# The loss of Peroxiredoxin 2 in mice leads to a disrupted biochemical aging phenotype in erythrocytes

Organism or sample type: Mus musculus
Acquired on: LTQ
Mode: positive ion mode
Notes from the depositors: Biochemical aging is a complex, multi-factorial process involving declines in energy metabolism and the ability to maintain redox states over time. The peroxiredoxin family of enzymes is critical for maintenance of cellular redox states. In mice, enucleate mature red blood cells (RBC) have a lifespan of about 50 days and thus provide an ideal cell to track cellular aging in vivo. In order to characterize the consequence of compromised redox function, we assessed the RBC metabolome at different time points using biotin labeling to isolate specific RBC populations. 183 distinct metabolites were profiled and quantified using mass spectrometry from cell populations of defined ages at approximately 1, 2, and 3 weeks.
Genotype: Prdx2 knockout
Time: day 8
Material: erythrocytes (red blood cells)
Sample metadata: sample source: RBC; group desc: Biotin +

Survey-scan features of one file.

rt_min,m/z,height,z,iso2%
4.72,358.2,1.0e4,-,-
4.72,557.3,8.0e3,-,-
4.72,428.1,7.4e3,-,-
4.73,440.1,6.4e4,-,-
4.73,722.7,4.0e4,1,18
4.73,445.3,3.8e4,-,-
4.73,578.5,3.8e4,-,-
4.73,574.3,1.5e4,-,-
4.73,423.1,1.1e4,-,-
4.73,587.3,4.7e4,1,-
4.73,718.6,2.7e4,1,-
4.73,591.6,2.3e4,-,-
4.73,584.0,1.9e4,-,-
4.73,720.9,1.7e4,-,-
4.73,725.4,1.4e4,-,-
4.73,575.2,1.0e4,-,-
4.73,731.1,9.4e3,-,-
4.74,733.9,3.3e4,-,-
4.74,740.5,2.4e4,1,-
4.74,583.0,1.9e4,-,-
4.74,741.0,1.6e4,-,-
4.75,489.3,5.1e4,-,-
4.75,548.2,3.8e4,-,-
4.75,589.3,2.2e4,-,-
4.75,600.4,1.6e4,-,-
4.75,389.3,1.2e4,-,-
4.75,755.2,9.7e3,-,-
4.75,610.0,5.0e4,-,-
4.75,608.3,4.8e4,-,-
4.75,606.7,3.9e4,-,-
4.75,592.7,2.8e4,-,-
4.75,133.1,2.4e4,-,-
4.75,758.1,1.9e4,-,-
4.75,467.0,1.2e4,-,-
4.76,773.4,4.9e4,1,-
4.76,627.7,4.7e4,-,-
4.76,615.3,3.8e4,-,-
4.76,179.1,2.9e4,-,-
4.76,769.1,2.3e4,-,-
4.76,779.1,2.0e4,-,-
4.76,767.2,2.0e4,1,-
4.76,511.1,1.9e4,1,-
4.76,415.5,8.8e3,-,-
4.76,421.2,7.4e3,-,-
4.77,394.5,6.5e4,-,-
4.77,784.1,6.2e4,1,10
4.77,771.1,6.1e4,1,-
4.77,528.3,5.2e4,1,15
4.77,788.8,4.0e4,1,-
4.77,533.4,3.3e4,-,-
4.77,510.3,1.3e4,-,-
4.77,408.4,1.0e4,-,-
4.77,429.5,7.7e3,-,-
4.77,795.6,6.1e4,1,-
4.77,636.9,4.6e4,-,-
4.77,307.2,4.4e4,-,-
4.77,636.0,3.0e4,-,-
4.77,536.8,2.9e4,-,-
4.77,534.5,2.5e4,-,-
4.77,780.3,2.4e4,1,-
4.77,801.4,1.8e4,-,-
4.77,524.1,1.1e4,-,-
4.77,520.2,9.8e3,-,-
4.77,809.5,9.6e3,-,-
4.78,188.1,6.3e4,-,-
4.78,810.9,5.6e4,-,-
4.78,535.6,4.9e4,-,-
4.78,633.3,4.7e4,-,-
4.78,543.9,4.3e4,1,-
4.78,543.0,4.1e4,-,-
4.78,315.2,4.0e4,-,-
4.78,813.5,2.4e4,-,-
4.78,798.0,2.1e4,-,-
4.78,546.3,1.8e4,-,-
4.78,358.2,1.1e4,-,-
4.78,379.1,1.1e4,-,-
4.78,435.2,9.1e3,-,-
4.78,475.4,7.0e3,-,-
4.79,552.1,4.0e4,-,-
4.79,828.8,3.5e4,1,-
4.79,802.4,2.9e4,-,-
4.79,193.2,2.7e4,-,-
4.79,820.3,1.5e4,-,-
4.79,525.2,1.1e4,-,-
4.79,425.3,7.1e3,-,-
4.79,547.1,6.2e4,-,-
4.79,561.4,5.9e4,-,-
4.79,660.2,5.7e4,-,-
4.79,554.0,4.8e4,-,-
4.79,667.3,4.5e4,-,-
4.79,555.8,3.0e4,-,-
4.79,409.1,1.4e4,-,-
4.79,439.1,9.8e3,-,-
4.79,361.3,7.7e3,-,-
4.80,849.8,6.6e4,-,-
4.80,840.0,4.2e4,-,-
4.80,567.6,3.3e4,-,-
4.80,569.6,3.0e4,-,-
4.80,832.3,2.7e4,-,-
4.80,560.4,2.5e4,-,-
4.80,856.1,1.5e4,-,-
4.80,824.3,1.5e4,-,-
4.80,455.1,8.1e3,-,-
4.81,565.8,5.7e4,-,-
4.81,272.1,5.2e4,-,-
4.81,570.9,5.0e4,-,-
4.81,697.4,4.9e4,-,-
4.81,839.5,4.6e4,-,-
4.81,857.8,4.6e4,-,-
4.81,584.6,4.3e4,-,-
4.81,266.2,2.5e4,-,-
4.81,835.0,9.9e3,-,-
4.81,583.1,6.2e4,-,-
4.81,577.5,5.6e4,-,-
4.81,865.8,4.3e4,1,-
4.81,689.9,4.2e4,-,-
4.81,877.6,3.3e4,-,-
4.81,853.3,3.1e4,-,-
4.81,863.8,3.1e4,-,-
4.81,851.6,1.4e4,-,-
4.81,363.2,8.1e3,-,-
4.82,590.5,6.5e4,-,-
4.82,887.7,3.9e4,-,-
4.82,879.5,3.7e4,-,-
4.82,331.9,8.3e3,-,-
4.82,349.2,7.6e3,-,-
4.83,892.1,6.8e4,-,-
4.83,721.4,6.7e4,-,-
4.83,596.8,5.3e4,-,-
4.83,738.8,4.9e4,-,-
4.83,410.8,2.1e4,-,-
4.83,886.5,1.6e4,-,-
4.83,530.6,1.6e4,-,-
4.83,403.5,1.5e4,-,-
4.83,910.8,1.5e4,-,-
4.83,371.3,8.8e3,-,-
4.83,472.3,8.2e3,-,-
4.83,724.9,6.3e4,-,-
4.83,733.3,5.5e4,-,-
4.83,921.4,4.1e4,-,-
4.83,194.5,3.7e4,-,-
4.83,929.2,2.6e4,-,-
4.83,923.6,2.6e4,-,-
4.83,901.5,2.0e4,-,-
4.83,336.7,2.0e4,-,-
4.83,424.2,8.5e3,-,-
4.83,140.2,7.9e3,-,-
4.84,562.2,6.1e4,-,-
4.84,544.1,5.7e4,-,-
4.84,282.2,3.3e4,-,-
4.84,411.5,3.3e4,1,-
4.84,538.2,1.9e4,-,-
4.84,965.4,1.6e4,-,-
4.85,958.4,5.4e4,-,-
4.85,765.4,5.2e4,-,-
4.85,768.7,4.6e4,-,-
4.85,756.2,4.0e4,1,-
4.85,778.3,3.9e4,-,-
4.85,960.8,3.8e4,-,-
4.85,756.9,3.6e4,-,-
4.85,991.7,2.3e4,-,-
4.85,971.9,2.0e4,-,-
4.85,648.5,6.8e4,-,-
4.85,656.1,6.3e4,-,-
4.85,563.5,6.3e4,-,-
4.85,793.3,6.2e4,1,-
4.85,669.6,6.0e4,-,-
4.85,785.1,5.3e4,-,-
4.85,784.3,5.1e4,-,-
4.85,579.3,4.6e4,-,-
4.85,782.8,3.1e4,-,-
4.85,558.1,2.1e4,-,-
4.85,138.2,1.2e4,-,-
4.86,670.2,6.9e4,-,-
4.86,672.1,5.7e4,-,-
4.86,603.5,5.6e4,1,-
4.86,693.5,5.0e4,-,-
4.86,578.5,4.9e4,-,-
4.86,812.3,4.6e4,1,-
4.86,612.1,3.8e4,-,-
4.86,694.4,3.7e4,-,-
4.86,506.3,2.8e4,-,-
4.86,818.0,2.3e4,-,-
4.86,460.3,1.5e4,-,-
4.86,479.2,1.2e4,-,-
4.87,833.9,6.7e4,1,-
4.87,840.7,6.1e4,-,-
4.87,708.0,5.7e4,-,-
4.87,685.0,5.1e4,-,-
4.87,129.1,5.0e4,-,-
4.87,701.6,4.7e4,-,-
4.87,699.6,4.3e4,-,-
4.87,702.5,4.0e4,-,-
4.87,706.5,3.2e4,-,-
4.87,714.3,2.9e4,-,-
4.87,855.0,2.9e4,-,-
4.87,589.9,2.9e4,-,-
4.87,666.0,1.3e4,-,-
4.87,878.6,8.8e3,-,-
4.87,477.4,8.5e3,-,-
